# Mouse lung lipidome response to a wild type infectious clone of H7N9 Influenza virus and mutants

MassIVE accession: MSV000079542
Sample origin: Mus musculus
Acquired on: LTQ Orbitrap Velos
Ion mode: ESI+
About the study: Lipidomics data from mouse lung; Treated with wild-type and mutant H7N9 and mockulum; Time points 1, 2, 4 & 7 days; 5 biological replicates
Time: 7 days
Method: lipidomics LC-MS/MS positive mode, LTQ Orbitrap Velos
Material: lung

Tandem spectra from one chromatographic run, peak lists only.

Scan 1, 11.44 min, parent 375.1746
>20%: 263.0471 319.1100 375.1727

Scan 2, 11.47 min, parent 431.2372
<5%: 149.0456 320.9190 343.0163
5-20%: 210.9503 263.0475 361.0262
>20%: 98.9843 208.9531 319.1096 375.1725

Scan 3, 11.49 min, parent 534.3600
<5%: 431.2324 474.8676
5-20%: 375.1721 488.3017
>20%: 376.1756 377.1785 432.2384 433.2409 489.3040 534.3613

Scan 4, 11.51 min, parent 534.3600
5-20%: 432.2905 433.2760 488.4285 489.9325
>20%: 489.3259

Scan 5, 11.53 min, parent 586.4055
5-20%: 431.1497 435.3350 505.4348 544.1829 545.3287
>20%: 487.3397 523.3297 541.2724 568.4158 569.4717

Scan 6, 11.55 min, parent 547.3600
5-20%: 362.3574 471.2812 484.3233 487.2680 489.3738 503.1794 530.4475 538.7274
>20%: 502.2138 529.2454

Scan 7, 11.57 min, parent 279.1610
<5%: 123.0677 209.1449 223.0547 243.1478 251.0668
5-20%: 261.1779
>20%: 148.9702 204.9674

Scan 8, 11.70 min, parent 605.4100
<5%: 267.2222 545.3672 587.4458
5-20%: 265.2173 546.4159
>20%: 547.3489

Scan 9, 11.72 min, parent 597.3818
5-20%: 423.4830 481.3322 539.3912 585.8632
>20%: 478.3289 534.4347 541.2198 552.4348 579.2570 580.2440

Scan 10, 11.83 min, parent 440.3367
5-20%: 145.0277 279.2417 359.0685 363.2369 377.3242 381.2527
>20%: 219.1558 395.2622 422.2856 423.3497

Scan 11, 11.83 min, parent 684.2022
5-20%: 239.0947 400.9857
>20%: 149.0449 221.0844 225.0430 285.0097 299.0620 341.0183 355.0693 359.0288

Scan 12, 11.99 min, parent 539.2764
5-20%: 229.1926 282.0620 283.1382 284.1817 293.2714
>20%: 311.2626 385.3226 506.2341 521.3577 522.1875

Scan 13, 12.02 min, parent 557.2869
5-20%: 291.1600 293.1913 521.3848
>20%: 311.2639 385.2704 403.3195 494.3698 512.3097 539.2451 540.3439

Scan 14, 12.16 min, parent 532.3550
<5%: 319.1100
5-20%: 532.3550
>20%: 375.1728 431.2356 487.2980

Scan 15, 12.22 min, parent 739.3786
>20%: 552.5242 554.5805 604.4689 641.7062 652.3187 679.4060 694.4352 695.4001 701.3376 721.4877

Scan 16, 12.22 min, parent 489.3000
<5%: 92.0288 416.7001 436.7866
5-20%: 319.1093 320.1123 321.1154 375.1745 433.2419
>20%: 376.1757 377.1783

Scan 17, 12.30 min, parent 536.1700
5-20%: 167.0553 221.0846 341.0177 344.9766 359.0285 434.2431
>20%: 149.0449 281.0513 299.0619 415.0370

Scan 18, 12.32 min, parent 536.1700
<5%: 434.2646 489.3923 517.7937 519.9616
5-20%: 490.3651 491.3600
>20%: 281.0616 503.1278 519.1480

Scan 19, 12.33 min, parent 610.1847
5-20%: 149.0449 239.0950 281.0515 400.9851 415.0369 418.9958
>20%: 221.0844 285.0099 299.0619 355.0701

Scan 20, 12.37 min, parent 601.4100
5-20%: 495.3521 542.2992
>20%: 313.2089 450.2508 523.8298 543.2862 545.1678 556.4029 583.3878 584.5741

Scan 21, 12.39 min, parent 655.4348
<5%: 369.3313 579.4945 607.1908 609.9511
5-20%: 470.4333 597.4684 600.3590 637.4923
>20%: 545.4360 599.2828

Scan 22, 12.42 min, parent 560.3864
5-20%: 406.2583 409.4669 525.2636
>20%: 227.1788 439.8698 487.3177 497.4109 515.3531 542.2739 543.3842

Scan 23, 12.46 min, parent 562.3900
>20%: 461.2278 485.4515 487.3657 488.3085 499.3381 517.4102 520.3599 534.9713 544.3803 545.3160

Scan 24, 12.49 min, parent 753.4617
<5%: 568.4183 632.5038 693.2966 695.5142 731.3949
5-20%: 211.1380 487.3539 735.4341 736.4971
>20%: 267.1103

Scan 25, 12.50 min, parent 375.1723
>20%: 263.0470 319.1098 375.1726

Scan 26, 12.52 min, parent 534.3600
<5%: 320.1114 321.1139
5-20%: 375.1692 488.2992 534.3600
>20%: 376.1757 377.1787 432.2383 433.2408 489.3037

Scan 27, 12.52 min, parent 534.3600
<5%: 487.4420
5-20%: 432.2711 433.2504 489.9721
>20%: 488.3867 489.3112

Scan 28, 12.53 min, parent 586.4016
<5%: 401.3015
5-20%: 431.3440 486.7176 523.4303 526.3723 541.3860 545.2672 568.3363 569.3696
>20%: 487.3310

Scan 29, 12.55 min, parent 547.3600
<5%: 491.2891
5-20%: 362.2333 405.3822 455.2409 487.3403 488.3245 501.4551
>20%: 502.2945 529.2042 530.4081

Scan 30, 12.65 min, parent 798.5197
5-20%: 532.3499 591.6144 671.5609 740.4751 753.4681 780.0112 780.6860 781.4125
>20%: 613.5657 735.5901
